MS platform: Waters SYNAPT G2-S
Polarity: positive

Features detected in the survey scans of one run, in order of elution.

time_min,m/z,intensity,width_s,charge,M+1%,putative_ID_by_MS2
6.58,135.117,2.4e3,49,-,-,
6.58,344.188,2.1e3,25,-,-,
6.66,314.233,2.2e5,17,1,16,
6.66,415.230,4.7e3,17,-,-,
6.66,439.193,4.6e3,36,-,-,
6.66,344.243,4.1e3,20,-,-,
6.66,469.239,3.1e3,41,-,-,
6.66,429.208,2.5e3,20,-,-,
6.66,438.216,2.1e3,32,-,-,
6.72,213.146,1.8e4,12,-,-,
6.72,505.204,1.2e4,25,-,-,
6.72,255.159,8.5e3,13,-,-,
6.72,451.193,5.5e3,20,1,25,
6.72,355.263,3.0e3,49,-,-,
6.72,151.076,2.7e3,20,-,-,
6.72,147.117,2.2e3,66,-,-,
6.80,316.248,3.4e4,12,-,-,
6.80,412.284,1.6e4,20,-,-,
6.80,519.219,1.3e4,15,-,-,
6.80,219.174,1.2e4,20,-,-,
6.80,357.279,1.2e4,12,-,-,
6.80,358.259,1.0e4,12,-,-,
6.80,535.212,8.0e3,20,-,-,
6.80,165.091,6.9e3,29,-,-,
6.80,591.313,6.4e3,15,-,-,
6.80,476.191,5.6e3,20,-,-,
6.80,391.136,5.1e3,15,-,-,
6.80,435.197,3.3e3,15,1,25,
6.80,337.253,3.0e3,15,-,-,
6.80,300.159,2.9e3,20,-,-,
6.80,413.265,2.5e3,102,-,-,
6.80,319.189,2.3e3,20,-,-,
6.80,533.270,2.2e3,36,-,-,
6.86,441.209,2.0e4,17,-,-,
6.86,299.199,1.2e4,20,-,-,
6.86,485.235,7.8e3,20,-,-,
6.86,521.270,5.3e3,17,-,-,
6.86,651.369,4.0e3,24,-,-,
6.86,369.151,4.0e3,17,-,-,
6.86,265.178,3.4e3,20,-,-,
6.86,189.164,2.8e3,25,-,-,
6.86,253.194,2.6e3,17,-,-,
6.86,171.117,2.5e3,17,-,-,
6.86,207.174,2.1e3,32,-,-,
6.86,279.157,2.0e3,62,-,-,
6.92,209.117,2.2e4,12,-,-,
6.92,261.110,1.3e4,15,1,14,
6.92,393.151,3.7e3,20,-,-,
7.00,467.152,5.4e4,12,-,-,
7.00,255.211,2.7e4,17,1,19,C19H27+
7.00,489.245,2.7e4,20,-,-,
7.00,437.214,2.6e4,17,-,-,
7.00,328.248,1.6e4,17,1,24,
7.00,251.128,9.7e3,20,-,-,
7.00,273.222,7.0e3,20,-,-,
7.00,203.179,5.0e3,17,-,-,
7.00,340.248,3.9e3,20,-,-,
7.00,215.180,2.4e3,17,-,-,
7.00,199.148,2.3e3,24,-,-,
7.06,511.250,2.8e3,17,-,-,
7.06,353.247,2.6e3,28,-,-,
7.06,384.274,2.0e3,17,-,-,
7.14,414.299,1.4e5,17,-,-,
7.14,357.279,1.3e4,23,1,22,
7.14,339.268,6.1e3,25,-,-,
7.14,161.133,3.7e3,33,-,-,
7.14,519.255,2.7e3,17,-,-,
7.14,321.258,2.5e3,32,-,-,
7.14,303.231,2.4e3,17,-,-,
7.20,355.263,2.1e4,17,-,-,
7.20,513.265,8.3e3,25,-,-,
7.20,373.273,7.7e3,20,-,-,
7.20,337.252,5.4e3,33,-,-,
7.20,443.224,4.2e3,20,-,-,
7.20,493.271,3.0e3,20,-,-,
7.20,342.263,2.9e3,20,-,-,
7.20,279.232,2.6e3,12,-,-,
7.34,591.312,7.7e3,28,-,-,
7.34,485.267,7.6e3,16,-,-,
7.34,271.188,7.0e3,12,-,-,
7.39,288.289,1.1e5,12,-,-,
7.39,416.315,5.8e4,20,-,-,
7.47,245.079,4.3e3,13,-,-,
7.61,251.128,5.7e3,20,-,-,
7.67,415.218,2.7e3,16,-,-,
7.67,350.254,2.7e3,28,1,27,
7.74,139.988,3.1e3,124,-,-,
7.74,421.219,2.0e3,15,-,-,
7.80,455.260,4.7e3,12,-,-,
7.99,337.105,5.2e3,16,-,-,
7.99,337.235,2.2e3,16,-,-,
8.07,307.188,3.0e3,16,-,-,
8.13,359.241,3.4e4,16,1,15,
8.21,241.177,7.4e3,28,-,-,
8.21,332.331,7.0e3,12,1,20,
8.40,289.154,4.9e3,13,-,-,
8.46,263.198,2.5e3,16,-,-,
8.60,365.136,7.4e4,16,1,20,
8.60,381.110,4.1e3,20,-,-,
8.60,335.219,2.8e3,16,1,19,
8.67,335.126,2.8e5,12,1,16,
8.67,149.024,5.6e3,12,-,-,
8.67,313.235,4.0e3,15,-,-,
8.67,279.194,2.4e3,20,-,-,
8.67,317.208,2.0e3,20,-,-,
8.73,277.214,2.4e3,16,-,-,
8.79,301.141,4.1e4,15,1,18,
8.79,317.116,2.0e3,20,-,-,
9.01,283.224,5.8e3,12,-,-,
9.01,327.251,5.8e3,16,-,-,
9.01,313.213,2.3e3,20,1,25,
9.06,331.224,8.0e3,16,-,-,
9.06,375.250,6.6e3,16,-,-,
9.06,419.277,3.5e3,20,-,-,
9.06,463.303,2.5e3,16,-,-,
9.14,309.203,9.9e3,15,-,-,
9.14,350.266,2.8e3,16,-,-,
9.20,297.240,1.9e4,16,1,15,
9.26,561.395,3.6e3,36,-,-,
9.34,341.266,9.1e3,20,1,22,
9.34,385.292,4.3e3,16,1,30,
9.34,429.318,2.7e3,16,-,-,
9.40,184.889,4.0e3,95,1,14,
9.47,311.256,1.1e5,13,1,16,
9.47,144.102,3.2e3,95,1,14,
9.47,327.229,2.2e3,20,-,-,
9.53,355.282,2.6e4,16,1,20,
9.53,170.097,6.2e3,134,1,18,
9.53,256.264,4.8e3,25,-,-,
9.61,399.307,8.7e3,15,-,-,
9.61,270.279,5.0e3,20,-,-,
9.61,443.333,4.6e3,15,1,19,
9.61,337.235,2.4e3,15,-,-,
9.80,325.271,5.9e3,16,1,28,
9.86,173.079,1.1e4,250,-,-,
9.94,369.297,4.4e3,21,1,19,
9.94,413.323,2.1e3,16,-,-,
10.00,311.126,3.3e3,20,1,15,
10.08,215.126,3.7e3,250,1,16,
10.08,550.627,3.7e3,20,-,-,
10.27,383.313,2.2e3,16,-,-,
10.32,217.105,6.7e3,253,-,-,
10.54,226.952,4.7e3,179,-,-,
10.54,362.926,2.0e3,152,-,-,
10.59,229.141,5.7e3,258,-,-,
10.65,393.296,1.3e4,12,-,-,
10.65,413.265,5.7e3,15,1,23,
10.65,273.167,2.5e3,253,1,13,
10.92,338.341,4.1e3,24,-,-,
11.19,441.296,5.1e3,20,1,33,
11.92,125.083,2.4e3,242,1,9,
12.17,124.087,9.2e3,250,-,-,
12.57,610.182,7.0e3,16,1,52,
13.04,413.265,2.2e3,28,-,-,
13.17,685.433,7.1e3,13,-,-,
13.17,684.201,2.6e3,21,1,64,
13.23,216.923,4.4e3,16,-,-,
13.23,103.956,2.6e3,48,-,-,
13.23,122.097,2.5e3,238,-,-,
13.31,194.118,4.0e3,15,-,-,
13.31,230.141,3.6e3,20,-,-,
13.31,106.951,2.8e3,15,-,-,
13.37,118.086,4.8e3,20,-,-,
13.37,247.167,3.1e3,12,-,-,
13.42,101.950,4.1e3,12,-,-,
13.42,133.930,3.9e3,12,-,-,
13.42,130.958,3.5e3,12,-,-,
13.42,142.976,2.6e3,12,-,-,
13.50,131.930,4.6e3,16,-,-,
13.64,113.964,1.4e4,36,-,-,
13.70,141.959,2.6e3,44,-,-,
13.77,137.988,9.8e3,36,1,9,
13.77,190.933,4.6e3,44,-,-,
13.77,158.962,2.2e3,44,-,-,
13.77,208.944,2.0e3,55,-,-,
13.83,126.972,2.6e3,44,-,-,
13.83,112.956,2.3e3,36,-,-,
